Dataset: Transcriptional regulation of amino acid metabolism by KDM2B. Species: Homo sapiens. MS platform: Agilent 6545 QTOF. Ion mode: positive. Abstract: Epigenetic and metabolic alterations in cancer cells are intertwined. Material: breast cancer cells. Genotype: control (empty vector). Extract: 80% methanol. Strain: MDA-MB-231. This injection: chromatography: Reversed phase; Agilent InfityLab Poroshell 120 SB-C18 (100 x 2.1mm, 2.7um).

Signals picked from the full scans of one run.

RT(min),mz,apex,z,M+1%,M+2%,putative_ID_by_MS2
0.08,413.4171,2.4e7,1,32,3,
0.99,300.6445,4.4e6,1,7,-,
1.01,102.1153,7.2e6,-,-,-,
1.01,85.0890,2.4e6,-,-,-,
1.01,214.1393,1.7e6,1,10,12,
1.02,93.6022,3.2e6,-,-,-,
1.02,216.9501,1.6e6,1,10,-,
1.03,119.0189,6.6e7,1,13,15,
1.03,133.0344,4.5e7,1,14,-,
1.03,105.0033,3.0e7,1,14,14,
1.03,101.0086,1.5e7,1,12,-,
1.03,137.0290,1.3e7,1,14,15,
1.03,147.0133,1.2e7,1,13,36,
1.03,116.9859,1.0e7,-,-,-,
1.03,102.9704,1.0e7,-,-,-,
1.03,134.9962,9.9e6,-,-,-,
1.03,86.9930,8.7e6,-,-,-,
1.03,165.0239,7.7e6,1,11,15,
1.03,151.0446,7.7e6,1,13,-,
1.03,123.0136,7.0e6,1,14,15,
1.03,232.9982,5.9e6,1,24,30,
1.03,84.9600,4.9e6,-,-,-,
1.03,218.9828,4.4e6,1,22,-,
1.03,142.0346,3.9e6,-,-,-,
1.03,162.9909,3.4e6,-,-,-,
1.03,128.0190,3.2e6,1,14,-,
1.03,179.0396,3.1e6,-,-,-,
1.03,247.0140,2.5e6,1,25,-,
1.03,130.9650,1.9e6,-,-,-,
1.07,204.9562,8.9e6,1,12,14,
1.07,220.9338,2.7e6,-,-,-,
1.07,168.9953,1.8e6,-,-,-,
1.07,154.9796,1.8e6,-,-,-,
1.08,203.2228,9.9e7,1,11,1,Spermine; C10H26N4 [M+H]+
1.08,272.9435,1.0e7,1,12,13,
1.08,408.9178,6.5e6,1,16,-,
1.08,340.9311,6.4e6,1,16,12,
1.08,476.9062,4.3e6,1,18,-,
1.08,612.8793,3.6e6,-,-,-,
1.08,680.8664,3.1e6,-,-,-,
1.08,288.9210,2.6e6,-,-,-,
1.08,424.8942,1.7e6,-,-,-,
1.08,356.9077,1.6e6,-,-,-,
1.09,226.9507,1.2e8,1,4,1,
1.09,158.9636,4.3e7,1,2,-,
1.09,362.9249,3.4e7,1,6,2,
1.09,294.9380,3.0e7,1,4,1,
1.09,430.9132,3.0e7,1,7,2,
1.09,498.9010,2.0e7,1,8,2,
1.09,566.8874,1.9e7,1,8,2,
1.09,634.8743,1.6e7,1,11,-,
1.09,702.8609,1.4e7,1,12,-,
1.09,242.9247,1.3e7,1,3,-,
1.09,770.8472,8.9e6,1,15,-,
1.09,838.8364,6.5e6,-,-,-,
1.09,378.8995,5.3e6,-,-,-,
1.09,446.8865,5.1e6,-,-,-,
1.09,310.9123,4.9e6,-,-,-,
1.09,600.8801,3.6e6,-,-,-,
1.09,668.8695,3.3e6,-,-,-,
1.09,514.8748,3.2e6,-,-,-,
1.09,582.8624,2.7e6,-,-,-,
1.09,174.9377,2.5e6,-,-,-,
1.09,906.8248,2.4e6,-,-,-,
1.09,650.8497,2.2e6,-,-,-,
1.10,146.1649,2.3e8,1,8,-,C7H20N3+
1.10,90.9770,7.2e7,1,1,1,
1.10,129.1385,2.1e7,1,8,-,C7H17N2+
1.10,300.9044,1.7e7,-,-,-,
1.10,308.2171,1.0e7,1,15,-,C13H30N3O5+
1.10,112.1121,6.5e6,1,8,-,C7H14N+
1.10,365.2742,2.2e6,-,-,-,
1.11,164.9297,5.9e7,-,-,-,
1.11,142.9479,5.3e7,-,-,-,
1.11,290.8750,9.5e6,-,-,-,
1.11,278.9219,9.0e6,-,-,-,
1.11,262.9060,8.5e6,-,-,-,
1.11,180.9032,6.8e6,-,-,-,
1.11,210.9348,3.3e6,-,-,-,
1.11,120.9660,3.3e6,-,-,-,
1.11,330.8938,3.3e6,-,-,-,
1.11,292.8720,3.2e6,-,-,-,
1.11,89.1076,2.7e6,-,-,-,
1.11,248.8907,2.0e6,-,-,-,
1.11,344.8655,1.9e6,-,-,-,
1.11,84.0812,1.6e6,-,-,-,
1.12,222.8878,1.2e7,-,-,-,
1.12,268.8931,7.2e6,-,-,-,
1.12,348.8340,2.8e6,-,-,-,
1.12,320.8647,2.8e6,-,-,-,
1.12,350.8308,2.1e6,-,-,-,
1.12,406.7931,2.1e6,-,-,-,
1.12,238.8616,2.0e6,-,-,-,
1.18,80.9483,5.6e7,-,-,-,
1.18,216.9221,3.0e7,1,2,32,
1.18,206.8932,2.4e7,-,-,-,
1.18,90.9770,2.4e7,-,-,-,
1.18,82.9453,2.3e7,-,-,-,
1.18,256.8197,2.1e7,-,-,-,
1.18,138.9060,2.0e7,-,-,-,
1.18,254.8228,1.8e7,-,-,-,
1.18,208.8904,1.6e7,-,-,-,
1.18,96.9220,1.4e7,-,-,-,
1.18,266.8482,1.4e7,-,-,-,
1.18,264.8512,1.3e7,-,-,-,
1.18,140.9031,1.3e7,-,-,-,
1.18,196.8644,1.1e7,-,-,-,
1.18,324.8075,9.9e6,-,-,-,
1.18,314.7786,9.9e6,-,-,-,
1.18,148.9347,9.0e6,-,-,-,
1.18,158.9635,8.6e6,-,-,-,
1.18,322.8097,7.7e6,-,-,-,
1.18,382.7657,7.7e6,-,-,-,
1.18,312.7808,5.7e6,-,-,-,
1.18,274.8804,5.4e6,-,-,-,
1.18,272.7937,5.2e6,-,-,-,
1.18,440.7238,5.1e6,-,-,-,
1.18,98.9189,5.0e6,-,-,-,
1.18,332.8388,4.9e6,-,-,-,
1.18,380.7687,4.8e6,-,-,-,
1.18,326.8043,4.7e6,-,-,-,
1.18,392.7938,4.7e6,-,-,-,
1.18,334.8361,4.6e6,-,-,-,
1.18,384.7622,4.5e6,-,-,-,
1.18,232.8961,4.3e6,-,-,-,
1.18,442.7204,4.1e6,-,-,-,
1.18,276.8774,3.8e6,-,-,-,
1.18,270.7963,3.7e6,-,-,-,
1.18,338.8049,3.6e6,-,-,-,
1.18,200.8584,3.5e6,-,-,-,
1.18,274.0415,3.4e6,-,-,-,
1.18,450.7532,3.4e6,-,-,-,
1.18,390.7968,3.4e6,-,-,-,
1.18,498.6820,3.1e6,-,-,-,
1.18,370.7392,3.0e6,-,-,-,
1.18,150.9319,3.0e6,-,-,-,
1.18,112.8957,3.0e6,-,-,-,
1.18,226.9505,2.9e6,-,-,-,
1.18,330.7523,2.7e6,-,-,-,
1.18,210.8875,2.6e6,-,-,-,
1.18,438.7275,2.6e6,-,-,-,
1.18,500.6788,2.6e6,-,-,-,
1.18,396.7628,2.4e6,-,-,-,
1.18,508.7115,2.4e6,-,-,-,
1.18,394.7911,2.3e6,-,-,-,
1.18,452.7495,2.2e6,-,-,-,
1.18,514.6779,2.1e6,-,-,-,
1.18,214.8352,2.1e6,-,-,-,
1.18,388.7111,2.1e6,-,-,-,
1.18,510.7087,2.0e6,-,-,-,
1.18,212.8383,2.0e6,-,-,-,
1.18,454.7219,2.0e6,-,-,-,
1.18,558.6377,1.9e6,-,-,-,
1.18,458.7150,1.8e6,-,-,-,
1.18,444.7185,1.8e6,-,-,-,
1.18,516.6743,1.7e6,-,-,-,
1.18,566.6691,1.7e6,-,-,-,
1.18,502.6769,1.7e6,-,-,-,
1.18,234.8927,1.6e6,-,-,-,
1.18,328.7546,1.6e6,-,-,-,
1.18,568.6664,1.6e6,-,-,-,
1.19,206.0547,5.2e7,1,5,-,
1.19,280.0909,1.3e7,1,9,-,
1.19,258.8170,1.1e7,-,-,-,
1.19,198.8614,1.1e7,-,-,-,
1.19,280.8464,8.3e6,-,-,-,
1.19,316.7757,6.4e6,-,-,-,
1.19,372.7370,6.0e6,-,-,-,
1.19,374.7336,5.1e6,-,-,-,
1.19,282.8431,4.6e6,-,-,-,
1.19,430.6949,4.2e6,-,-,-,
1.19,264.0130,4.1e6,-,-,-,
1.19,432.6919,3.7e6,-,-,-,
1.19,340.8015,3.6e6,-,-,-,
1.19,456.7182,3.0e6,-,-,-,
1.19,112.0369,2.9e6,-,-,-,
1.19,398.7604,2.9e6,-,-,-,
1.19,222.0285,2.9e6,-,-,-,
1.19,490.6505,2.4e6,-,-,-,
1.19,488.6536,2.2e6,-,-,-,
1.19,285.9950,1.8e6,-,-,-,
1.19,428.6989,1.7e6,-,-,-,
1.19,548.6083,1.6e6,-,-,-,
1.20,169.0578,2.6e7,-,-,-,C5H10N2O3 [M+Na]+
1.20,219.0258,1.3e7,1,8,7,
1.20,175.1185,1.1e7,1,6,-,Arginine; C6H14N4O2 [M+H]+
1.20,191.0395,9.9e6,-,-,-,
1.20,143.9876,5.7e6,-,-,-,
1.20,260.8613,3.5e6,-,-,-,
1.20,318.8202,3.5e6,-,-,-,
1.20,329.9222,2.3e6,-,-,-,
1.20,156.0764,2.2e6,-,-,-,
1.20,248.9980,2.2e6,-,-,-,
1.20,145.9847,1.9e6,-,-,-,
1.21,184.0729,1.3e8,-,-,-,C5H15NO4P [M]+
1.21,104.1071,1.1e8,1,6,-,C5H14NO+
1.21,203.0519,8.3e7,1,7,-,
1.21,147.0760,7.6e7,-,-,-,C5H10N2O3 [M+H]+
1.21,258.1094,5.9e7,1,9,1,C8H21NO6P+
1.21,130.0497,4.0e7,-,-,-,
